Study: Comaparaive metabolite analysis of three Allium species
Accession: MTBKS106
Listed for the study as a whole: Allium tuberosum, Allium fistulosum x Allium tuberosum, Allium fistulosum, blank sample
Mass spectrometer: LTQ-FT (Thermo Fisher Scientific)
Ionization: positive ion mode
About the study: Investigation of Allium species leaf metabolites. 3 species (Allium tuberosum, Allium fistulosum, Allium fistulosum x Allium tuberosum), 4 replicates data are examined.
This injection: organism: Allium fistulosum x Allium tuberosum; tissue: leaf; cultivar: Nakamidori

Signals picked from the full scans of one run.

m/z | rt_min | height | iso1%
198.185 | 28.83 | 1.5e4 | -
810.433 | 28.89 | 5.4e4 | -
223.064 | 28.89 | 3.6e4 | -
347.085 | 28.89 | 2.8e4 | -
282.101 | 28.92 | 8.0e4 | -
810.400 | 28.92 | 7.0e4 | -
378.029 | 28.92 | 1.7e4 | -
224.012 | 28.95 | 8.7e4 | -
419.170 | 28.95 | 3.0e4 | -
661.358 | 28.98 | 4.8e4 | -
1187.455 | 28.98 | 4.7e4 | -
266.233 | 28.98 | 3.7e4 | -
1133.537 | 28.98 | 3.0e4 | -
359.746 | 28.98 | 2.0e4 | -
195.088 | 28.98 | 1.7e4 | -
236.184 | 29.07 | 5.3e4 | -
142.097 | 29.07 | 4.4e4 | -
309.998 | 29.07 | 1.9e4 | -
534.052 | 29.10 | 3.2e4 | -
505.099 | 29.10 | 2.3e4 | -
609.260 | 29.13 | 5.8e4 | 23
812.418 | 29.13 | 2.3e4 | -
195.087 | 29.13 | 1.7e4 | -
810.448 | 29.16 | 2.8e4 | -
539.622 | 29.16 | 2.2e4 | -
789.333 | 29.20 | 7.4e4 | 38
215.848 | 29.20 | 1.7e4 | -
377.041 | 29.23 | 6.2e4 | -
269.809 | 29.23 | 1.8e4 | -
524.262 | 29.26 | 3.4e4 | -
382.029 | 29.26 | 2.1e4 | -
540.947 | 29.29 | 5.3e4 | -
558.585 | 29.29 | 3.5e4 | -
419.190 | 29.29 | 2.1e4 | -
578.311 | 29.29 | 1.9e4 | -
745.297 | 29.32 | 4.5e4 | 49
223.064 | 29.32 | 4.1e4 | -
249.206 | 29.32 | 3.8e4 | -
703.285 | 29.32 | 3.2e4 | -
685.275 | 29.34 | 9.4e4 | 43
224.012 | 29.34 | 8.7e4 | -
1495.692 | 29.37 | 1.6e4 | -
142.097 | 29.40 | 4.2e4 | -
223.064 | 29.40 | 3.9e4 | -
1212.487 | 29.43 | 5.8e4 | -
661.358 | 29.46 | 7.5e4 | 33
236.184 | 29.46 | 5.0e4 | -
1134.567 | 29.46 | 2.2e4 | -
1120.729 | 29.46 | 1.9e4 | -
242.074 | 29.50 | 3.7e4 | -
420.223 | 29.56 | 8.4e4 | -
822.412 | 29.56 | 8.3e4 | 42
471.182 | 29.56 | 7.5e4 | -
697.183 | 29.56 | 7.2e4 | -
1011.509 | 29.56 | 6.9e4 | 110
362.017 | 29.56 | 5.6e4 | -
1011.470 | 29.56 | 3.7e4 | -
381.035 | 29.56 | 3.5e4 | -
223.064 | 29.56 | 3.3e4 | -
798.339 | 29.56 | 2.8e4 | 115
455.120 | 29.56 | 2.5e4 | -
198.185 | 29.56 | 1.6e4 | -
610.228 | 29.59 | 7.2e4 | 27
1118.722 | 29.59 | 6.9e4 | 70
1123.677 | 29.59 | 1.6e4 | -
610.294 | 29.62 | 3.5e4 | -
907.301 | 29.62 | 1.7e4 | -
224.012 | 29.65 | 7.8e4 | -
142.097 | 29.65 | 3.5e4 | -
264.090 | 29.65 | 2.8e4 | -
463.130 | 29.67 | 3.2e4 | -
317.090 | 29.67 | 2.6e4 | -
818.912 | 29.67 | 1.9e4 | -
391.284 | 29.67 | 1.9e4 | -
497.029 | 29.70 | 4.9e4 | -
348.973 | 29.70 | 2.8e4 | -
609.290 | 29.76 | 1.0e5 | -
258.088 | 29.76 | 5.3e4 | -
1103.701 | 29.76 | 2.3e4 | -
163.025 | 29.79 | 1.1e5 | -
757.384 | 29.79 | 8.4e4 | -
223.513 | 29.79 | 2.7e4 | -
469.964 | 29.82 | 8.8e4 | -
163.023 | 29.82 | 8.2e4 | -
1000.009 | 29.82 | 5.4e4 | -
327.037 | 29.82 | 5.2e4 | -
595.133 | 29.82 | 3.8e4 | -
204.048 | 29.85 | 3.7e4 | -
380.036 | 29.85 | 1.7e4 | -
589.066 | 29.88 | 5.0e4 | -
303.976 | 29.88 | 3.2e4 | -
618.020 | 29.91 | 1.0e5 | -
609.259 | 29.91 | 6.9e4 | -
468.075 | 29.91 | 2.0e4 | -
204.051 | 29.97 | 7.6e4 | -
497.029 | 29.97 | 5.3e4 | -
810.875 | 29.97 | 5.1e4 | -
224.012 | 30.00 | 9.2e4 | -
242.074 | 30.03 | 3.4e4 | -
223.064 | 30.06 | 3.8e4 | -
810.344 | 30.09 | 1.7e4 | -
283.100 | 30.12 | 1.9e4 | -
378.043 | 30.12 | 1.9e4 | -
358.164 | 30.15 | 6.4e4 | -
966.437 | 30.15 | 2.5e4 | -
359.750 | 30.15 | 2.2e4 | -
541.280 | 30.18 | 2.6e4 | -
224.012 | 30.21 | 9.8e4 | -
142.097 | 30.21 | 3.8e4 | -
581.186 | 30.24 | 4.1e4 | -
215.849 | 30.27 | 1.7e4 | -
377.041 | 30.30 | 6.7e4 | -
198.185 | 30.30 | 1.9e4 | -
243.071 | 30.33 | 3.5e4 | -
282.101 | 30.36 | 7.4e4 | -
1120.728 | 30.39 | 2.0e4 | -
242.074 | 30.42 | 3.3e4 | -
264.090 | 30.42 | 3.0e4 | -
811.376 | 30.45 | 2.1e4 | -
269.813 | 30.45 | 2.0e4 | -
243.071 | 30.48 | 3.8e4 | -
480.156 | 30.48 | 1.7e4 | -
419.191 | 30.54 | 2.3e4 | -
282.101 | 30.57 | 7.3e4 | 18
327.057 | 30.57 | 3.3e4 | -
249.206 | 30.57 | 2.9e4 | -
242.077 | 30.60 | 2.0e4 | -
609.260 | 30.63 | 6.0e4 | -
378.025 | 30.63 | 2.4e4 | -
376.032 | 30.63 | 2.0e4 | -
309.997 | 30.63 | 1.9e4 | -
610.304 | 30.63 | 1.6e4 | -
376.042 | 30.66 | 4.7e4 | -
359.750 | 30.66 | 1.8e4 | -
332.279 | 30.69 | 5.8e4 | -
500.158 | 30.69 | 5.1e4 | -
381.035 | 30.69 | 3.3e4 | -
301.042 | 30.69 | 1.7e4 | -
578.311 | 30.72 | 2.4e4 | -
541.281 | 30.72 | 2.1e4 | -
579.117 | 30.72 | 1.7e4 | -
818.412 | 30.75 | 3.0e4 | -
1103.701 | 30.75 | 2.3e4 | -
539.612 | 30.75 | 2.1e4 | -
685.275 | 30.84 | 5.0e4 | -
142.097 | 30.87 | 4.2e4 | -
243.071 | 30.87 | 4.2e4 | -
381.035 | 30.87 | 3.1e4 | -
645.292 | 30.90 | 8.3e4 | 42
242.074 | 30.90 | 3.4e4 | -
315.096 | 30.93 | 2.5e4 | -
612.244 | 30.93 | 1.9e4 | -
198.185 | 30.93 | 1.8e4 | -
419.441 | 30.93 | 1.7e4 | -
358.165 | 30.96 | 4.9e4 | -
244.191 | 31.03 | 3.5e4 | -
227.983 | 31.03 | 1.9e4 | -
376.028 | 31.05 | 2.6e4 | -
224.012 | 31.09 | 1.1e5 | -
685.275 | 31.09 | 7.6e4 | 48
223.064 | 31.09 | 4.8e4 | -
376.043 | 31.09 | 4.2e4 | -
505.099 | 31.09 | 3.6e4 | -
264.090 | 31.09 | 3.2e4 | -
269.811 | 31.09 | 2.0e4 | -
142.097 | 31.12 | 2.8e4 | -
380.036 | 31.12 | 1.5e4 | -
534.052 | 31.15 | 4.3e4 | -
380.023 | 31.15 | 1.5e4 | -
382.029 | 31.18 | 1.9e4 | -
609.240 | 31.18 | 1.6e4 | -
215.849 | 31.18 | 1.6e4 | -
283.031 | 31.21 | 2.9e4 | -
359.751 | 31.21 | 2.4e4 | -
540.938 | 31.21 | 1.6e4 | -
282.101 | 31.24 | 1.2e5 | 13
347.085 | 31.24 | 3.3e4 | -
332.279 | 31.24 | 2.5e4 | -
269.813 | 31.24 | 1.7e4 | -
609.310 | 31.24 | 1.7e4 | -
539.622 | 31.31 | 1.9e4 | -
470.357 | 31.31 | 1.6e4 | -
609.261 | 31.37 | 6.1e4 | -
376.042 | 31.37 | 4.5e4 | -
539.612 | 31.37 | 2.1e4 | -
611.167 | 31.37 | 1.8e4 | -
327.057 | 31.41 | 8.4e4 | -
223.064 | 31.41 | 5.1e4 | -
561.231 | 31.41 | 4.7e4 | -
142.097 | 31.41 | 4.2e4 | -
378.029 | 31.41 | 1.9e4 | -
264.091 | 31.43 | 2.6e4 | -
242.074 | 31.46 | 3.5e4 | -
163.025 | 31.46 | 2.0e4 | -
301.042 | 31.46 | 1.6e4 | -
541.281 | 31.52 | 2.6e4 | -
1101.663 | 31.52 | 1.7e4 | -
1123.677 | 31.61 | 1.7e4 | -
540.947 | 31.63 | 5.1e4 | -
142.097 | 31.63 | 3.5e4 | -
685.276 | 31.67 | 8.0e4 | 55
380.037 | 31.67 | 1.9e4 | -
415.018 | 31.67 | 1.5e4 | -
475.160 | 31.70 | 4.0e4 | -
608.071 | 31.70 | 2.6e4 | -
564.265 | 31.73 | 1.1e5 | 22
393.103 | 31.73 | 9.9e4 | -
411.113 | 31.73 | 9.0e4 | -
647.163 | 31.73 | 5.9e4 | -
195.088 | 31.76 | 1.6e4 | -
332.279 | 31.79 | 9.8e4 | -
540.603 | 31.79 | 2.3e4 | -
282.103 | 31.79 | 1.5e4 | -
283.031 | 31.82 | 4.9e4 | -
163.024 | 31.82 | 4.5e4 | -
249.206 | 31.82 | 3.2e4 | -
559.254 | 31.85 | 2.5e4 | -
359.749 | 31.88 | 2.7e4 | -
470.357 | 31.88 | 1.6e4 | -
523.238 | 31.91 | 7.0e4 | -
577.157 | 31.91 | 4.5e4 | -
142.097 | 31.91 | 3.1e4 | -
812.417 | 31.91 | 2.6e4 | -
391.284 | 31.91 | 1.7e4 | -
204.051 | 31.94 | 1.1e5 | -
252.054 | 31.94 | 6.7e4 | -
618.020 | 31.94 | 6.0e4 | -
810.374 | 31.94 | 5.3e4 | -
351.979 | 31.94 | 4.4e4 | -
310.953 | 31.94 | 4.3e4 | -
819.302 | 31.94 | 3.5e4 | -
421.048 | 31.94 | 3.4e4 | -
468.076 | 31.94 | 2.7e4 | -
269.812 | 31.94 | 2.4e4 | -
810.433 | 31.97 | 5.8e4 | 75
211.030 | 31.97 | 1.7e4 | -
382.029 | 32.00 | 2.2e4 | -
204.051 | 32.03 | 7.5e4 | -
906.512 | 32.03 | 2.2e4 | -
1147.077 | 32.06 | 2.2e4 | -
163.025 | 32.09 | 8.2e4 | -
264.090 | 32.09 | 3.4e4 | -
391.108 | 32.09 | 2.0e4 | -
235.177 | 32.09 | 1.9e4 | -
872.491 | 32.12 | 3.6e4 | -
142.097 | 32.15 | 3.6e4 | -
962.292 | 32.15 | 1.8e4 | -
811.386 | 32.15 | 1.7e4 | -
497.029 | 32.18 | 5.6e4 | -
872.690 | 32.18 | 3.2e4 | -
269.809 | 32.18 | 2.1e4 | -
242.074 | 32.21 | 4.1e4 | -
872.291 | 32.25 | 3.6e4 | -
666.024 | 32.28 | 3.9e4 | -
609.240 | 32.28 | 2.4e4 | -
520.973 | 32.34 | 7.0e4 | -
819.301 | 32.34 | 5.4e4 | -
504.006 | 32.34 | 4.2e4 | -
423.044 | 32.34 | 3.8e4 | -
249.206 | 32.34 | 3.2e4 | -
872.090 | 32.34 | 3.1e4 | -
810.344 | 32.34 | 1.9e4 | -
811.376 | 32.34 | 1.9e4 | -
609.310 | 32.34 | 1.8e4 | -
810.465 | 32.34 | 1.6e4 | -
811.919 | 32.38 | 9.5e4 | -
310.953 | 32.38 | 6.2e4 | -
211.029 | 32.38 | 6.1e4 | -
480.157 | 32.38 | 1.9e4 | -
242.077 | 32.41 | 1.6e4 | -
224.012 | 32.44 | 1.0e5 | -
242.074 | 32.44 | 3.8e4 | -
810.950 | 32.44 | 2.6e4 | -
1005.813 | 32.47 | 3.4e4 | 79
376.032 | 32.50 | 2.7e4 | -
578.813 | 32.50 | 1.7e4 | -
215.848 | 32.53 | 1.6e4 | -
224.012 | 32.60 | 1.2e5 | -
343.295 | 32.60 | 6.3e4 | -
541.280 | 32.60 | 2.5e4 | -
419.191 | 32.60 | 1.9e4 | -
554.176 | 32.60 | 1.5e4 | -
415.018 | 32.63 | 1.7e4 | -
962.043 | 32.63 | 1.7e4 | -
314.269 | 32.65 | 8.7e4 | -
223.064 | 32.65 | 5.4e4 | -
906.311 | 32.65 | 1.8e4 | -
376.043 | 32.71 | 4.2e4 | -
242.074 | 32.71 | 4.2e4 | -
308.001 | 32.74 | 2.0e4 | -
1132.738 | 32.74 | 1.5e4 | -
558.585 | 32.77 | 4.6e4 | -
142.097 | 32.77 | 3.4e4 | -
1006.064 | 32.77 | 3.3e4 | -
480.157 | 32.81 | 1.9e4 | -
609.261 | 32.84 | 6.2e4 | -
810.845 | 32.84 | 2.0e4 | -
449.266 | 32.87 | 2.5e4 | -
539.627 | 32.91 | 2.6e4 | -
241.070 | 32.91 | 2.1e4 | -
489.037 | 32.91 | 1.8e4 | -
284.098 | 32.91 | 1.5e4 | -
211.028 | 32.94 | 1.1e5 | 21
235.183 | 32.94 | 4.3e4 | -
382.029 | 32.94 | 1.9e4 | -
223.064 | 32.97 | 4.6e4 | -
347.085 | 33.03 | 3.5e4 | -
194.517 | 33.03 | 3.2e4 | -
819.302 | 33.03 | 2.6e4 | -
504.006 | 33.03 | 2.1e4 | -
611.168 | 33.03 | 1.5e4 | -
297.082 | 33.06 | 1.6e4 | -
211.026 | 33.06 | 1.5e4 | -
224.186 | 33.06 | 1.5e4 | -
580.218 | 33.09 | 3.1e4 | -
1027.563 | 33.09 | 3.1e4 | -
872.090 | 33.09 | 1.7e4 | -
224.012 | 33.12 | 9.8e4 | -
252.055 | 33.12 | 3.2e4 | -
332.280 | 33.15 | 4.8e4 | -
535.052 | 33.15 | 2.2e4 | -
242.074 | 33.19 | 4.3e4 | -
1147.072 | 33.19 | 2.0e4 | -
378.029 | 33.22 | 2.3e4 | -
317.090 | 33.25 | 4.7e4 | -
1028.063 | 33.25 | 2.3e4 | -
579.118 | 33.25 | 2.0e4 | -
962.295 | 33.28 | 2.8e4 | -
1028.844 | 33.28 | 2.3e4 | -
551.424 | 33.28 | 1.5e4 | -
142.097 | 33.31 | 3.8e4 | -
833.257 | 33.31 | 2.3e4 | -
489.037 | 33.34 | 1.6e4 | -
224.012 | 33.41 | 1.1e5 | -
540.947 | 33.41 | 5.7e4 | -
505.099 | 33.41 | 4.7e4 | 48
249.206 | 33.41 | 3.3e4 | -
818.915 | 33.41 | 2.2e4 | -
1028.314 | 33.41 | 1.6e4 | -
1027.340 | 33.44 | 6.7e4 | -
269.812 | 33.44 | 2.1e4 | -
610.304 | 33.44 | 1.8e4 | -
811.382 | 33.44 | 1.7e4 | -
580.218 | 33.47 | 1.0e5 | 38
269.807 | 33.47 | 2.0e4 | -
1028.594 | 33.50 | 4.7e4 | -
1028.343 | 33.52 | 7.9e4 | -
559.215 | 33.52 | 3.8e4 | -
541.282 | 33.52 | 3.1e4 | -
1030.542 | 33.52 | 3.0e4 | -
609.311 | 33.52 | 1.9e4 | -
235.183 | 33.55 | 4.0e4 | -
269.104 | 33.55 | 2.7e4 | -
391.108 | 33.55 | 2.1e4 | -
554.176 | 33.57 | 2.1e4 | -
628.194 | 33.57 | 1.9e4 | -
1355.413 | 33.60 | 6.9e4 | 126
1356.416 | 33.62 | 5.0e4 | -
142.097 | 33.62 | 3.1e4 | -
1017.312 | 33.62 | 2.6e4 | -
1027.311 | 33.62 | 2.2e4 | 127
382.029 | 33.62 | 2.1e4 | -
1028.064 | 33.62 | 1.9e4 | -
241.069 | 33.62 | 1.6e4 | -
316.278 | 33.64 | 1.1e5 | 25
316.280 | 33.64 | 6.5e4 | -
316.290 | 33.64 | 5.8e4 | -
1017.063 | 33.64 | 3.2e4 | -
1030.792 | 33.64 | 2.9e4 | -
211.028 | 33.67 | 8.5e4 | -
640.319 | 33.67 | 5.2e4 | -
242.077 | 33.67 | 1.7e4 | -
351.979 | 33.69 | 4.7e4 | -
252.054 | 33.69 | 3.5e4 | -
315.089 | 33.69 | 2.4e4 | -
376.031 | 33.69 | 2.2e4 | -
266.233 | 33.72 | 2.9e4 | -
833.258 | 33.72 | 2.3e4 | -
1059.806 | 33.74 | 6.8e4 | -
811.437 | 33.74 | 2.5e4 | -
314.269 | 33.74 | 2.5e4 | -
1060.308 | 33.77 | 4.3e4 | -
1059.555 | 33.77 | 4.0e4 | -
142.097 | 33.77 | 3.5e4 | -
1395.045 | 33.77 | 2.6e4 | -
1394.714 | 33.77 | 2.3e4 | -
848.047 | 33.80 | 1.1e5 | -
1046.327 | 33.80 | 9.6e4 | 111
848.648 | 33.80 | 7.3e4 | -
1046.077 | 33.80 | 5.2e4 | -
249.206 | 33.80 | 3.4e4 | -
377.041 | 33.83 | 6.9e4 | -
847.846 | 33.83 | 5.8e4 | 66
1394.432 | 33.83 | 4.7e4 | 203
769.401 | 33.83 | 2.2e4 | -
848.247 | 33.86 | 1.1e5 | -
609.291 | 33.86 | 1.1e5 | -
559.215 | 33.86 | 8.2e4 | -
848.448 | 33.86 | 8.2e4 | -
1047.079 | 33.86 | 7.7e4 | -
